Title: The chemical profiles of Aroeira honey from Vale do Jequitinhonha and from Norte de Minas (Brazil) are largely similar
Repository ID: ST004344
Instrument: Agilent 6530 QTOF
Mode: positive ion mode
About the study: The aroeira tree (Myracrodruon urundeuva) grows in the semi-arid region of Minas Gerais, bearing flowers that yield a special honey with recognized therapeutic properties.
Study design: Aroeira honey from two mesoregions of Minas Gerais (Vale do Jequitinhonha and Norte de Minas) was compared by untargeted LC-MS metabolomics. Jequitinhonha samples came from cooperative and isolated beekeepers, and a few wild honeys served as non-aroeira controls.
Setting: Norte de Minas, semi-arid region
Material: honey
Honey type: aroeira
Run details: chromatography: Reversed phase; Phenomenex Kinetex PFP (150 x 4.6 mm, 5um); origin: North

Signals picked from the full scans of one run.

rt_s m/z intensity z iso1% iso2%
551 451.214 4.3e4 1 21 32
551 273.102 2.6e4 1 12 -
551 135.117 1.2e4 1 12 -
551 153.128 9.2e3 1 15 -
551 209.086 7.2e3 - - -
551 190.112 5.7e3 - - -
551 513.213 4.5e3 1 31 -
551 445.265 4.4e3 1 38 -
552 211.131 1.1e5 1 11 2
552 461.243 1.4e4 1 31 9
552 435.236 1.4e4 1 41 56
552 257.124 8.1e3 - - -
552 263.073 7.5e3 1 15 33
552 107.084 5.2e3 - - -
552 195.157 7.6e3 - - -
553 229.097 7.1e3 - - -
555 225.110 1.4e4 1 16 -
557 285.124 5.4e3 1 16 -
558 209.116 1.8e4 1 12 -
558 215.082 6.2e3 - - -
560 359.160 6.5e3 - - -
560 302.139 6.2e3 - - -
561 144.081 2.0e4 1 13 -
562 135.045 4.2e4 1 9 -
562 225.015 5.8e3 1 15 -
564 273.124 6.0e3 1 25 -
565 393.211 1.8e4 1 15 -
565 463.172 5.3e3 1 31 -
566 215.126 4.8e3 - - -
567 323.112 8.7e3 1 22 -
567 302.135 5.9e3 - - -
567 333.152 2.0e4 1 17 13
568 287.140 1.6e5 1 18 2
568 269.129 2.7e4 1 22 -
568 273.096 9.4e3 1 18 -
568 185.108 4.9e3 1 18 -
570 409.184 6.5e3 1 24 -
570 272.093 1.3e4 - - -
572 302.130 6.8e3 - - -
573 121.063 1.0e4 - - -
573 135.044 8.1e3 1 12 -
574 284.112 7.4e3 - - -
574 323.111 9.7e3 - - -
575 144.045 1.9e4 1 12 -
575 190.050 1.2e4 1 15 -
575 313.119 8.4e3 1 26 -
577 457.197 7.4e3 1 30 -
577 144.081 3.8e4 1 14 -
577 146.060 4.8e3 - - -
578 289.163 4.7e3 - - -
579 144.175 2.4e4 1 12 -
579 121.063 1.7e4 - - -
581 267.113 1.1e4 1 21 -
581 171.092 9.0e3 1 11 -
581 199.087 6.8e3 1 16 -
581 181.075 4.6e3 1 17 -
582 169.076 6.0e4 1 13 -
582 309.124 1.1e4 1 24 -
584 283.108 3.5e4 - - -
585 513.158 4.4e3 - - -
586 331.129 7.4e3 1 28 -
588 121.064 2.1e4 1 10 -
588 437.236 1.5e4 1 21 -
588 371.168 1.3e4 1 18 -
588 243.114 1.3e4 1 18 -
588 351.105 4.5e4 1 16 -
588 243.112 1.3e4 1 19 -
588 195.092 6.4e3 - - -
588 367.078 5.7e3 1 17 14
590 384.156 2.0e4 1 26 -
590 324.135 5.4e3 1 25 -
592 339.135 2.0e4 1 24 -
593 302.133 5.2e3 - - -
595 377.178 1.3e4 1 20 6
595 249.111 7.5e3 - - -
595 174.056 4.8e3 - - -
595 499.142 4.4e3 1 23 -
597 337.090 6.9e3 1 24 -
597 360.106 4.7e3 1 20 -
598 267.113 6.9e3 1 17 -
599 295.144 1.0e4 1 22 -
599 324.125 5.3e3 1 31 -
599 307.145 4.7e3 1 25 -
600 121.057 8.0e3 - - -
600 109.101 5.4e3 - - -
601 317.121 1.9e4 1 15 -
604 121.064 1.7e4 1 11 -
604 170.057 9.8e3 - - -
604 397.140 6.5e3 1 28 -
605 367.077 4.6e3 - - -
606 271.087 6.8e3 1 20 -
606 175.086 4.4e3 - - -
606 339.135 3.8e5 1 21 3
606 361.116 1.3e4 1 24 -
606 293.128 6.2e3 1 24 -
607 351.105 4.5e4 1 16 4
607 311.112 5.6e3 1 31 -
608 120.081 9.1e3 - - -
608 481.262 1.2e4 1 24 8
610 180.102 1.5e4 1 13 -
610 162.091 1.2e4 - - -
610 112.075 4.8e3 - - -
612 371.168 9.0e3 1 22 -
615 269.128 2.5e4 1 22 -
616 158.059 4.4e3 - - -
616 337.089 9.7e3 1 19 -
616 324.123 6.2e3 - - -
617 172.039 7.1e3 1 22 -
617 207.138 6.8e3 1 16 -
617 247.131 5.5e3 1 13 -
617 158.061 4.9e3 - - -
618 421.205 1.0e4 1 22 -
620 121.063 1.7e4 1 12 -
621 922.010 1.2e4 - - -
621 213.102 1.5e4 1 16 -
622 195.092 1.2e4 1 19 -
622 283.108 7.4e3 1 17 -
624 247.130 5.9e3 1 17 -
624 207.138 7.6e3 1 20 -
624 149.096 5.0e3 - - -
626 355.173 1.1e4 1 20 -
626 525.287 1.0e4 1 23 7
626 284.222 4.9e3 - - -
627 213.043 7.7e3 1 11 -
627 183.091 7.7e3 - - -
628 361.146 1.5e4 1 18 6
630 116.107 9.3e4 1 7 -
630 209.115 4.4e3 - - -
633 311.103 7.6e3 1 17 8
635 239.089 8.4e3 1 16 -
638 121.064 8.1e4 1 10 -
638 149.059 1.8e4 1 12 -
638 205.016 1.1e4 1 13 -
638 251.022 7.5e3 - - -
638 465.230 8.1e3 1 28 -
642 569.313 7.4e3 1 27 -
643 189.021 8.0e3 - - -
643 235.027 7.6e3 1 9 -
643 137.059 4.5e3 - - -
643 241.044 6.9e3 1 18 -
644 317.157 6.9e3 1 17 -
645 283.107 1.8e4 1 21 -
645 315.136 5.1e3 1 23 -
646 118.065 4.3e3 - - -
646 130.065 1.2e4 1 13 -
646 285.123 4.6e3 - - -
649 121.063 4.4e3 - - -
650 223.132 1.3e4 1 17 -
651 405.172 1.1e4 1 21 8
651 267.112 1.1e4 - - -
652 243.120 7.0e3 1 17 -
653 439.186 6.2e3 1 34 9
653 455.181 5.8e3 1 35 -
655 509.256 6.3e3 1 33 -
656 385.146 4.7e3 1 26 -
658 303.120 3.6e4 1 20 -
658 123.080 1.1e4 1 9 -
658 165.090 4.6e3 - - -
660 121.051 8.4e3 - - -
663 227.117 8.9e3 1 16 -
663 209.106 5.9e3 - - -
664 397.138 5.6e3 1 30 -
666 385.146 5.4e3 1 22 -
668 185.114 1.3e4 1 14 -
669 273.167 9.9e3 - - -
669 449.198 7.5e3 1 24 -
670 353.156 3.9e4 1 18 4
670 683.323 1.1e4 1 35 9
670 369.130 8.7e3 - - -
670 362.216 4.5e3 1 23 -
672 501.186 5.2e3 1 26 -
675 106.065 5.8e3 - - -
680 355.172 3.0e4 1 21 -
681 455.180 6.9e3 1 28 -
683 301.140 4.4e4 - - -
684 211.033 5.2e3 - - -
684 121.064 1.2e5 1 10 -
684 371.079 5.1e4 1 20 5
684 355.101 1.7e4 1 34 23
684 251.022 1.3e4 1 14 -
684 230.065 1.1e4 1 26 20
684 393.061 8.1e3 1 23 -
684 262.015 5.4e3 1 15 -
685 205.016 5.0e4 1 9 -
685 375.147 6.8e3 1 26 -
685 193.119 5.7e3 1 22 -
685 235.044 4.7e3 - - -
686 265.096 5.9e4 1 19 4
686 493.224 6.6e3 1 18 -
689 118.064 1.4e5 1 9 -
689 146.059 6.9e4 1 9 -
689 117.056 1.2e4 - - -
689 218.211 5.6e3 - - -
689 281.174 1.5e4 1 22 -
690 349.099 4.7e3 1 21 -
693 314.137 1.5e4 - - -
693 268.132 6.3e3 - - -
694 243.031 9.6e3 1 13 14
694 413.265 5.4e3 1 31 -
694 255.056 4.6e3 - - -
